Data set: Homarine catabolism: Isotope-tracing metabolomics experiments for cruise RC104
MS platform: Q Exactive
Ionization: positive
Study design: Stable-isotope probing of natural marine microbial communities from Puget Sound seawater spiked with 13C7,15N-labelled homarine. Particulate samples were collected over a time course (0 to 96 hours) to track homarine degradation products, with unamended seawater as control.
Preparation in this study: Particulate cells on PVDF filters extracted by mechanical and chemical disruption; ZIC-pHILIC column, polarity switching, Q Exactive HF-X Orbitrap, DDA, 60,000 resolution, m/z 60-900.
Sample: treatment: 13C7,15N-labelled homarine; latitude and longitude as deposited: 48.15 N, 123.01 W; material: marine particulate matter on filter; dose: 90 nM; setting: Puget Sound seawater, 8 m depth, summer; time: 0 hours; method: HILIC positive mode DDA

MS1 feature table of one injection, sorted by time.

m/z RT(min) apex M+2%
163.133 7.85 1.3e5 -
118.086 7.89 1.1e8 -
176.139 7.89 4.9e5 -
119.083 7.89 4.1e5 -
117.755 7.89 1.6e5 -
118.419 7.89 1.5e5 -
204.123 7.89 1.4e5 -
117.756 7.92 6.0e4 -
141.066 7.94 6.1e5 -
118.110 7.94 1.1e5 -
118.418 7.94 7.4e4 -
242.150 7.94 7.0e4 -
118.154 7.94 6.6e4 -
117.967 7.94 5.9e4 -
118.062 7.96 8.5e4 -
122.006 7.98 1.6e5 -
61.040 7.98 5.1e4 -
133.072 8.00 9.3e4 -
86.097 8.00 6.7e4 -
87.092 8.04 5.7e5 -
160.097 8.07 1.3e5 -
82.014 8.09 1.1e5 -
198.076 8.11 1.0e6 -
192.062 8.16 7.2e4 -
151.035 8.18 3.8e5 14
82.014 8.22 1.1e5 -
137.046 8.22 1.1e5 -
152.036 8.24 5.2e4 -
160.097 8.26 4.2e5 -
189.160 8.26 8.1e4 -
141.031 8.33 5.1e4 -
194.084 8.38 1.8e5 -
139.052 8.40 5.1e4 -
257.153 8.40 4.9e4 -
138.055 8.42 1.5e7 -
82.014 8.42 1.2e5 -
94.066 8.44 7.8e4 -
158.154 8.49 1.8e5 -
190.107 8.54 1.9e5 -
174.112 8.56 1.6e5 -
199.041 8.61 5.5e4 -
244.093 8.63 6.2e4 -
175.108 8.65 4.7e5 -
112.051 8.65 1.2e5 -
100.040 8.65 5.7e4 -
143.081 8.67 1.9e7 -
82.014 8.67 1.5e5 -
158.081 8.67 1.3e5 -
144.078 8.67 1.2e5 -
318.112 8.67 6.3e4 -
237.987 8.67 5.5e4 -
97.076 8.69 9.6e5 -
128.071 8.69 6.7e4 -
178.107 8.71 2.2e6 -
176.092 8.76 7.9e4 -
162.112 8.78 2.7e6 -
183.028 8.78 1.2e5 -
182.031 8.78 9.5e4 -
167.068 8.80 5.8e4 -
197.114 8.82 3.5e5 -
139.050 8.82 1.5e5 -
153.054 8.82 1.0e5 -
174.039 8.82 7.3e4 -
199.041 8.82 5.4e4 -
102.092 8.82 5.2e4 -
152.057 8.84 5.7e6 -
135.030 8.84 6.1e4 -
168.069 8.86 3.7e5 5
148.097 8.88 3.1e6 1
146.117 8.88 1.8e5 -
236.149 8.90 8.0e5 -
149.100 8.90 2.0e5 -
87.092 8.95 5.9e5 -
121.032 8.97 6.2e6 4
184.956 8.97 6.7e4 -
165.058 8.99 3.1e5 -
227.980 8.99 3.0e5 14
225.982 8.99 2.8e5 -
189.123 9.01 3.0e5 -
130.050 9.01 5.8e4 -
180.102 9.03 7.2e4 -
160.097 9.08 1.6e6 -
171.049 9.08 7.8e4 -
186.954 9.08 7.6e4 -
166.086 9.08 5.5e4 -
140.037 9.09 4.9e4 -
130.086 9.14 6.6e4 -
173.047 9.19 8.7e4 -
198.124 9.26 7.0e4 -
146.081 9.33 2.0e5 -
161.092 9.33 1.2e5 -
155.081 9.37 2.3e6 -
142.052 9.40 1.9e5 -
146.117 9.47 1.8e5 -
143.048 9.49 2.1e5 -
239.021 9.49 8.4e4 -
142.054 9.49 5.8e4 -
158.117 9.51 7.1e4 -
116.071 9.54 5.0e6 -
106.087 9.54 5.1e5 -
70.066 9.54 4.9e5 -
165.064 9.54 4.9e4 -
225.020 9.56 7.2e4 -
141.051 9.58 1.4e6 -
181.031 9.58 4.5e5 -
82.014 9.58 2.4e5 -
313.000 9.58 1.2e5 -
124.038 9.58 5.8e4 -
125.044 9.66 6.3e4 -
198.089 9.70 2.2e5 -
152.071 9.70 9.4e4 -
144.102 9.73 1.5e6 -
198.997 9.75 8.0e4 -
134.081 9.77 5.0e5 -
182.094 9.80 4.9e4 -
141.006 9.84 3.8e5 -
142.086 9.84 1.4e5 -
143.081 9.93 6.3e5 -
166.086 9.93 7.3e4 -
194.084 9.93 5.8e4 -
132.102 9.95 2.0e7 -
173.092 9.95 7.9e4 -
133.099 9.95 7.5e4 -
145.061 9.99 7.8e4 -
160.097 10.02 9.3e5 -
186.027 10.06 5.2e4 -
73.532 10.08 8.3e4 -
137.051 10.16 3.5e5 -
114.111 10.19 6.3e4 -
134.901 10.19 5.9e4 -
135.047 10.23 1.0e8 5
63.027 10.23 2.3e5 -
134.642 10.23 1.4e5 -
135.454 10.23 1.3e5 -
136.047 10.25 8.0e5 -
179.073 10.25 6.7e4 -
160.133 10.25 5.8e4 -
120.024 10.25 5.0e4 -
162.112 10.26 1.8e6 1
182.081 10.26 1.1e5 -
168.954 10.26 6.6e4 -
135.130 10.26 5.7e4 -
146.117 10.29 1.9e6 -
154.980 10.29 3.4e5 -
135.076 10.29 8.4e4 -
135.453 10.29 5.1e4 -
137.052 10.31 3.2e5 -
707.075 10.31 2.5e5 -
718.057 10.31 7.8e4 -
152.983 10.32 4.9e5 -
82.014 10.32 1.3e5 -
156.977 10.32 8.9e4 -
550.063 10.32 8.8e4 -
129.066 10.34 2.6e7 -
130.069 10.34 1.4e6 -
100.040 10.34 2.6e5 -
499.056 10.34 7.5e4 -
213.098 10.34 7.4e4 -
161.092 10.37 2.7e5 -
446.053 10.37 1.4e5 53
875.071 10.37 7.1e4 -
287.044 10.37 6.3e4 -
155.981 10.37 5.0e4 -
713.066 10.39 2.7e6 84
717.060 10.39 1.2e6 -
719.057 10.39 5.0e5 -
553.058 10.39 2.0e5 -
721.055 10.39 1.8e5 -
554.057 10.39 1.7e5 -
285.047 10.39 8.4e4 -
153.984 10.39 7.0e4 -
607.060 10.39 5.7e4 -
83.061 10.41 3.2e6 -
236.149 10.41 2.3e6 1
338.050 10.41 3.1e5 -
205.986 10.41 1.2e5 -
342.044 10.41 1.2e5 -
393.050 10.41 7.7e4 -
711.069 10.43 2.2e6 -
179.040 10.43 2.2e5 -
551.061 10.43 1.5e5 -
555.055 10.43 1.1e5 -
444.056 10.43 1.1e5 -
873.074 10.43 7.2e4 -
391.053 10.43 6.8e4 -
871.077 10.43 5.9e4 -
709.072 10.45 1.1e6 -
552.060 10.45 1.9e5 -
144.065 10.45 9.9e4 -
187.108 10.47 9.4e5 -
195.010 10.47 1.2e5 -
209.980 10.47 5.4e4 -
164.960 10.49 1.6e5 -
211.984 10.49 7.9e4 -
185.980 10.49 5.9e4 -
605.063 10.49 5.5e4 -
207.983 10.51 1.3e5 -
340.047 10.53 2.5e5 -
177.043 10.53 2.0e5 -
181.037 10.53 6.4e4 -
198.004 10.56 1.7e5 -
336.053 10.56 1.6e5 -
166.957 10.56 1.5e5 -
170.010 10.56 7.6e4 -
217.963 10.56 7.2e4 -
221.957 10.56 6.4e4 -
194.010 10.58 9.6e5 -
272.134 10.58 1.0e5 -
196.007 10.60 7.6e5 -
195.076 10.62 1.6e5 -
172.007 10.62 5.3e4 -
219.960 10.69 9.4e4 -
86.084 10.69 5.6e4 -
169.028 10.69 5.2e4 -
283.050 10.69 5.1e4 -
170.994 10.74 1.9e5 80
183.983 10.74 1.4e5 -
329.134 10.74 6.9e4 -
85.077 10.76 4.6e5 -
181.986 10.76 1.4e5 -
90.055 10.78 1.2e5 -
174.994 10.78 5.0e4 -
289.139 10.80 1.0e5 -
112.095 10.80 8.3e4 -
204.123 10.80 5.8e4 -
156.032 10.85 1.6e5 -
158.981 10.85 1.1e5 -
111.092 10.87 1.2e6 -
190.107 10.87 3.0e5 -
170.958 10.87 5.6e4 -
176.128 10.89 8.7e5 -
168.961 10.89 7.4e4 -
247.058 10.91 9.1e4 -
200.007 10.93 1.4e5 -
198.010 10.95 4.0e5 -
114.559 10.95 1.9e5 -
164.092 10.95 7.4e4 -
162.076 10.98 2.5e5 -
192.123 10.98 1.7e5 -
291.926 10.98 9.9e4 -
159.076 11.00 1.4e6 -
347.145 11.00 1.3e5 -
169.093 11.00 1.2e5 -
156.984 11.02 3.7e5 -
186.027 11.02 7.5e4 -
101.108 11.02 4.9e4 -
289.929 11.04 1.6e5 25
209.987 11.04 1.1e5 -
176.092 11.07 2.8e5 -
115.958 11.07 7.9e4 -
252.144 11.09 6.2e6 1
287.932 11.11 9.5e4 -
300.131 11.13 9.9e4 -
185.033 11.13 5.5e4 -
182.033 11.16 1.8e6 1
259.987 11.16 5.8e4 -
200.043 11.16 5.5e4 -
142.007 11.18 8.1e4 -
141.006 11.20 6.9e5 38
159.017 11.20 2.3e5 -
161.014 11.20 8.7e4 -
184.030 11.22 8.3e5 -
183.036 11.22 9.7e4 -
257.989 11.22 5.9e4 -
198.997 11.24 1.7e5 -
240.022 11.24 8.6e4 64
200.994 11.24 8.1e4 21
214.974 11.24 6.2e4 -
117.055 11.27 2.6e5 -
179.073 11.29 3.7e6 4
245.113 11.31 5.3e6 1
165.064 11.31 1.0e5 -
164.067 11.33 9.9e6 15
193.053 11.33 2.2e5 6
225.020 11.33 2.1e5 -
120.066 11.33 9.1e4 -
339.264 11.33 7.5e4 -
437.996 11.33 5.8e4 -
158.165 11.33 5.2e4 -
313.000 11.35 3.6e5 -
90.092 11.37 1.3e6 -
166.046 11.40 9.4e5 -
226.021 11.40 5.6e4 -
132.077 11.42 1.2e6 -
90.055 11.42 3.2e5 -
258.110 11.44 1.6e6 1
209.048 11.46 7.3e5 4
126.022 11.46 6.3e5 5
269.010 11.46 1.3e5 -
230.044 11.46 8.0e4 -
201.039 11.46 5.8e4 -
145.133 11.48 1.1e5 -
84.012 11.48 8.3e4 -
159.076 11.51 1.2e6 1
60.064 11.51 1.2e5 -
130.047 11.51 1.1e5 -
146.980 11.51 7.3e4 -
181.031 11.53 1.4e6 -
183.028 11.53 3.5e5 -
126.041 11.53 1.0e5 -
195.069 11.57 7.6e4 -
151.035 11.59 7.9e4 -
396.970 11.59 5.6e4 -
166.046 11.62 9.8e5 -
167.068 11.62 1.1e5 -
239.021 11.66 1.9e5 -
165.064 11.68 9.5e4 -
333.129 11.70 4.7e5 3
147.076 11.73 1.1e6 1
130.050 11.73 7.3e5 -
84.045 11.73 1.5e5 -
318.112 11.73 1.4e5 -
73.085 11.73 5.3e4 -
94.547 11.75 2.2e5 -
199.041 11.75 1.8e5 -
259.147 11.80 1.9e5 -
62.061 11.80 1.5e5 -
314.997 11.80 1.1e5 -
141.000 11.80 8.4e4 -
144.982 11.82 1.8e5 -
314.000 11.82 9.3e4 -
125.020 11.82 5.2e4 -
132.102 11.82 5.1e4 -
104.107 11.85 2.3e5 -
146.092 11.85 6.0e4 -
241.019 11.96 8.7e4 -
140.004 12.01 8.1e4 -
360.150 12.01 8.0e4 -
90.055 12.05 1.4e5 -
104.071 12.10 1.0e6 -
86.061 12.10 1.6e5 -
166.046 12.12 8.8e5 -
87.045 12.12 1.1e5 -
122.006 12.14 1.7e5 -
73.085 12.14 5.5e4 -
175.071 12.24 8.9e4 -
106.050 12.24 8.2e4 -
308.116 12.24 4.9e4 -
76.040 12.26 7.8e4 -
149.057 12.26 7.8e4 -
180.062 12.26 5.5e4 -
216.063 12.26 5.3e4 -
148.060 12.29 2.3e6 1
130.050 12.29 4.8e5 -
84.045 12.29 2.8e5 -
211.056 12.29 9.9e4 14
252.083 12.29 9.9e4 15
102.055 12.29 9.8e4 -
154.074 12.29 5.0e4 -
153.077 12.31 6.4e4 -
94.547 12.38 2.5e5 -
261.108 12.42 7.1e4 -
166.046 12.45 9.3e5 -
227.018 12.45 6.7e4 -
84.012 12.49 9.1e4 -
184.073 12.56 1.1e5 -
176.103 12.56 6.5e4 -
141.000 12.69 8.2e4 -
134.045 12.74 6.9e4 -
139.018 12.82 2.4e6 -
84.012 12.86 7.4e4 -
197.008 12.91 3.9e5 -
135.047 12.96 2.1e6 -
118.086 12.96 1.2e6 -
138.055 12.96 4.1e5 -
132.102 12.96 3.5e5 -
129.066 12.96 3.2e5 -
252.144 12.96 2.2e5 -
182.033 12.96 1.8e5 -
141.006 12.96 1.2e5 -
194.084 12.96 6.3e4 -
127.073 12.96 6.0e4 -
155.982 13.00 2.1e5 -
180.044 13.05 3.2e5 -
140.021 13.05 1.0e5 -
143.011 13.05 6.1e4 -
134.118 13.18 7.0e4 -
73.085 13.21 5.7e4 -
84.012 13.28 8.1e4 -
231.983 13.51 9.7e4 -
280.116 13.67 1.5e5 -
116.002 14.02 8.6e4 -
237.987 14.02 7.6e4 -
199.006 14.06 5.6e4 -
89.108 14.06 5.3e4 -
165.064 14.11 7.5e4 -
84.012 14.18 7.2e4 -
95.050 14.18 5.0e4 -
158.015 14.21 6.9e4 -
62.061 14.41 1.2e5 -
348.967 14.48 8.2e4 -
284.003 14.51 9.3e4 -
384.934 14.55 1.1e5 -
262.034 14.60 7.7e4 -
73.085 14.60 6.4e4 -
350.931 14.65 5.0e5 23
292.942 14.65 3.7e5 -
203.998 14.65 3.1e5 -
366.909 14.65 2.5e5 17
277.965 14.65 1.8e5 -
